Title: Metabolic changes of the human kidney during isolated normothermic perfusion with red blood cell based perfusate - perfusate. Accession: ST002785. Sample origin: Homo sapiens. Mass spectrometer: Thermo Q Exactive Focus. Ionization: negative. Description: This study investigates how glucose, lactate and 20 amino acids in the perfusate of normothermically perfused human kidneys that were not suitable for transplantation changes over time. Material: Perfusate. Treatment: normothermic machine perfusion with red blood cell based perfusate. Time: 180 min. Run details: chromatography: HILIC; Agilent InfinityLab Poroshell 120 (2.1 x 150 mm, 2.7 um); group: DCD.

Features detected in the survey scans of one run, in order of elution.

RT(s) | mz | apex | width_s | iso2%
742 | 189.077 | 6.4e4 | 9 | -
742 | 131.071 | 6.1e4 | 4 | -
742 | 198.981 | 4.9e4 | 6 | -
742 | 151.061 | 4.2e4 | 3 | -
742 | 214.939 | 3.5e4 | 4 | -
743 | 161.045 | 2.1e5 | 8 | -
743 | 162.041 | 1.4e5 | 3 | -
743 | 336.970 | 9.7e4 | 6 | -
743 | 434.838 | 5.1e4 | 5 | -
743 | 659.986 | 5.0e4 | 6 | -
743 | 376.963 | 4.4e4 | 7 | -
743 | 274.887 | 2.2e5 | 6 | -
743 | 157.050 | 1.2e5 | 13 | -
743 | 240.973 | 1.2e5 | 8 | -
743 | 630.785 | 1.1e5 | 6 | -
743 | 76.979 | 8.0e4 | 11 | -
743 | 168.050 | 7.4e4 | 11 | -
743 | 582.001 | 6.5e4 | 8 | -
743 | 260.998 | 6.4e4 | 12 | -
743 | 140.980 | 5.7e4 | 4 | -
743 | 147.049 | 5.0e4 | 4 | -
743 | 143.999 | 5.0e4 | 3 | -
743 | 245.015 | 4.2e4 | 4 | -
743 | 253.217 | 3.8e4 | 7 | -
743 | 288.082 | 3.4e4 | 2 | -
743 | 318.876 | 1.1e5 | 7 | -
743 | 414.874 | 8.7e4 | 3 | -
743 | 187.107 | 7.8e4 | 6 | -
743 | 466.058 | 7.6e4 | 7 | -
743 | 135.030 | 5.1e4 | 5 | -
743 | 135.045 | 3.2e4 | 5 | -
743 | 552.799 | 2.9e4 | 2 | -
744 | 343.821 | 4.9e4 | 3 | -
744 | 82.003 | 1.0e5 | 2 | -
744 | 74.033 | 4.0e4 | 10 | -
744 | 117.056 | 3.4e4 | 6 | -
744 | 197.987 | 3.4e4 | 3 | -
744 | 240.992 | 1.1e5 | 12 | -
744 | 652.766 | 1.1e5 | 6 | -
744 | 250.145 | 5.9e4 | 24 | -
744 | 368.919 | 5.3e4 | 4 | -
744 | 668.740 | 4.8e4 | 5 | -
744 | 418.974 | 3.6e4 | 4 | -
744 | 104.035 | 3.1e4 | 4 | -
745 | 395.888 | 1.0e5 | 9 | -
745 | 134.973 | 7.8e4 | 11 | -
745 | 219.175 | 6.7e4 | 17 | -
745 | 116.035 | 4.9e4 | 4 | -
745 | 314.889 | 4.7e4 | 5 | -
745 | 356.889 | 1.1e5 | 6 | -
745 | 229.119 | 9.6e4 | 7 | -
745 | 157.087 | 7.5e4 | 9 | -
745 | 177.983 | 6.2e4 | 4 | -
745 | 526.079 | 4.4e4 | 5 | -
745 | 378.897 | 1.4e5 | 7 | -
745 | 420.882 | 1.2e5 | 7 | -
745 | 400.879 | 1.0e5 | 4 | -
745 | 141.053 | 9.1e4 | 4 | -
745 | 286.916 | 8.3e4 | 9 | -
745 | 248.057 | 5.5e4 | 5 | -
745 | 264.933 | 4.0e4 | 3 | -
746 | 242.944 | 2.1e5 | 18 | -
746 | 435.844 | 5.7e4 | 7 | -
746 | 315.254 | 4.8e4 | 3 | -
746 | 101.981 | 1.3e5 | 2 | -
746 | 203.415 | 4.5e4 | 3 | -
746 | 83.033 | 3.5e4 | 3 | -
746 | 314.908 | 2.2e5 | 11 | -
746 | 302.947 | 1.4e5 | 8 | -
746 | 82.003 | 1.3e5 | 2 | -
746 | 424.853 | 1.1e5 | 6 | -
746 | 454.822 | 7.7e4 | 5 | -
746 | 162.978 | 7.3e4 | 8 | -
746 | 232.915 | 6.9e4 | 10 | -
746 | 340.858 | 5.3e4 | 7 | -
746 | 396.910 | 5.0e4 | 3 | -
747 | 592.830 | 2.3e5 | 8 | -
747 | 614.811 | 2.1e5 | 25 | -
747 | 480.903 | 2.0e5 | 10 | -
747 | 178.928 | 1.3e5 | 29 | -
747 | 348.104 | 9.5e4 | 7 | -
747 | 596.845 | 8.0e4 | 9 | -
747 | 536.825 | 7.6e4 | 8 | -
747 | 280.984 | 6.3e4 | 4 | -
747 | 311.085 | 5.7e4 | 6 | -
747 | 298.388 | 5.2e4 | 3 | -
747 | 380.876 | 5.1e4 | 7 | -
747 | 500.874 | 4.6e4 | 2 | -
747 | 392.042 | 3.9e4 | 5 | -
747 | 354.925 | 3.8e4 | 3 | -
747 | 306.902 | 2.0e5 | 7 | -
747 | 115.076 | 9.9e4 | 14 | -
747 | 164.011 | 8.3e4 | 5 | -
747 | 322.994 | 6.6e4 | 6 | -
747 | 241.217 | 5.4e4 | 4 | -
747 | 466.953 | 5.3e4 | 7 | -
747 | 119.000 | 5.3e4 | 20 | -
747 | 524.994 | 5.1e4 | 3 | -
747 | 618.826 | 4.9e4 | 6 | -
747 | 511.107 | 4.5e4 | 3 | -
747 | 129.005 | 3.0e4 | 3 | -
747 | 636.793 | 2.4e5 | 20 | -
747 | 384.950 | 7.8e4 | 9 | -
747 | 222.934 | 5.0e4 | 2 | -
747 | 143.071 | 4.8e4 | 3 | -
747 | 703.950 | 3.7e4 | 4 | -
747 | 442.992 | 1.7e5 | 11 | -
747 | 169.011 | 8.9e4 | 5 | -
747 | 244.962 | 7.4e4 | 4 | -
747 | 422.861 | 4.4e4 | 6 | -
747 | 113.993 | 4.1e4 | 3 | -
748 | 404.003 | 6.0e4 | 6 | -
748 | 222.930 | 6.6e4 | 3 | -
748 | 118.927 | 5.9e4 | 5 | -
748 | 86.974 | 4.1e4 | 3 | -
748 | 140.982 | 1.5e5 | 5 | -
748 | 337.235 | 6.0e4 | 4 | -
748 | 430.849 | 5.9e4 | 4 | -
748 | 280.968 | 4.8e4 | 5 | -
749 | 427.856 | 1.8e5 | 2 | -
749 | 562.906 | 1.5e5 | 7 | -
749 | 396.888 | 1.3e5 | 16 | -
749 | 101.061 | 7.9e4 | 7 | -
749 | 254.897 | 6.4e4 | 9 | -
749 | 279.065 | 5.7e4 | 6 | -
749 | 197.012 | 1.1e5 | 12 | -
749 | 119.069 | 6.8e4 | 37 | -
749 | 138.999 | 4.3e4 | 2 | -
749 | 426.961 | 1.5e5 | 7 | -
749 | 485.003 | 1.4e5 | 6 | -
749 | 644.908 | 9.0e4 | 9 | -
749 | 101.010 | 8.9e4 | 21 | -
749 | 124.040 | 8.7e4 | 13 | -
749 | 181.071 | 8.4e4 | 15 | -
749 | 590.965 | 7.4e4 | 5 | -
749 | 368.910 | 6.6e4 | 3 | -
749 | 281.248 | 5.1e4 | 21 | -
750 | 478.840 | 9.9e4 | 11 | -
750 | 418.870 | 9.3e4 | 10 | -
750 | 460.830 | 8.5e4 | 6 | -
750 | 307.002 | 4.3e4 | 2 | -
750 | 131.071 | 4.1e4 | 7 | -
750 | 140.979 | 1.1e5 | 4 | -
750 | 149.072 | 1.3e5 | 18 | -
750 | 440.898 | 7.2e4 | 3 | -
751 | 100.010 | 2.5e5 | 29 | -
751 | 143.023 | 2.1e5 | 22 | -
751 | 566.027 | 1.8e5 | 8 | -
751 | 151.051 | 1.3e5 | 27 | -
751 | 436.927 | 8.6e4 | 3 | -
751 | 205.974 | 8.0e4 | 7 | -
751 | 444.900 | 7.8e4 | 4 | -
751 | 222.930 | 7.7e4 | 3 | -
751 | 706.836 | 7.7e4 | 9 | -
751 | 253.217 | 6.2e4 | 3 | -
751 | 250.144 | 4.2e4 | 3 | -
751 | 443.951 | 2.3e5 | 15 | -
751 | 130.087 | 1.0e5 | 49 | -
751 | 522.830 | 9.0e4 | 15 | -
751 | 508.963 | 8.0e4 | 12 | -
751 | 452.080 | 7.9e4 | 18 | -
751 | 96.977 | 7.5e4 | 9 | -
751 | 658.773 | 7.4e4 | 14 | -
751 | 272.063 | 7.4e4 | 3 | -
751 | 500.874 | 7.1e4 | 6 | -
751 | 450.914 | 6.8e4 | 4 | -
751 | 336.890 | 5.4e4 | 9 | -
751 | 229.002 | 4.5e4 | 3 | -
751 | 258.964 | 1.8e5 | 28 | -
751 | 260.975 | 1.7e5 | 22 | -
751 | 505.931 | 1.0e5 | 2 | -
751 | 223.109 | 8.6e4 | 7 | -
751 | 472.066 | 8.1e4 | 15 | -
751 | 471.034 | 7.9e4 | 2 | -
751 | 466.934 | 6.0e4 | 5 | -
751 | 298.905 | 5.3e4 | 9 | -
751 | 567.006 | 5.2e4 | 5 | -
751 | 98.967 | 4.8e4 | 4 | -
752 | 499.872 | 7.1e4 | 20 | -
752 | 380.876 | 6.3e4 | 4 | -
752 | 144.024 | 1.8e5 | 15 | -
752 | 570.893 | 1.4e5 | 10 | -
752 | 439.107 | 9.5e4 | 14 | -
752 | 417.869 | 9.4e4 | 4 | -
752 | 199.170 | 9.3e4 | 26 | -
752 | 396.971 | 8.8e4 | 6 | -
752 | 167.057 | 7.6e4 | 2 | -
752 | 576.971 | 7.0e4 | 13 | -
752 | 581.876 | 5.9e4 | 4 | -
752 | 475.921 | 5.6e4 | 2 | -
752 | 418.892 | 5.2e4 | 3 | -
752 | 592.874 | 4.3e4 | 3 | -
752 | 532.983 | 2.0e5 | 10 | -
752 | 124.001 | 1.7e5 | 7 | -
752 | 118.927 | 1.4e5 | 10 | -
752 | 282.957 | 1.4e5 | 18 | -
752 | 630.913 | 7.9e4 | 5 | -
752 | 428.932 | 7.9e4 | 7 | -
752 | 280.968 | 7.1e4 | 13 | -
752 | 193.911 | 5.7e4 | 3 | -
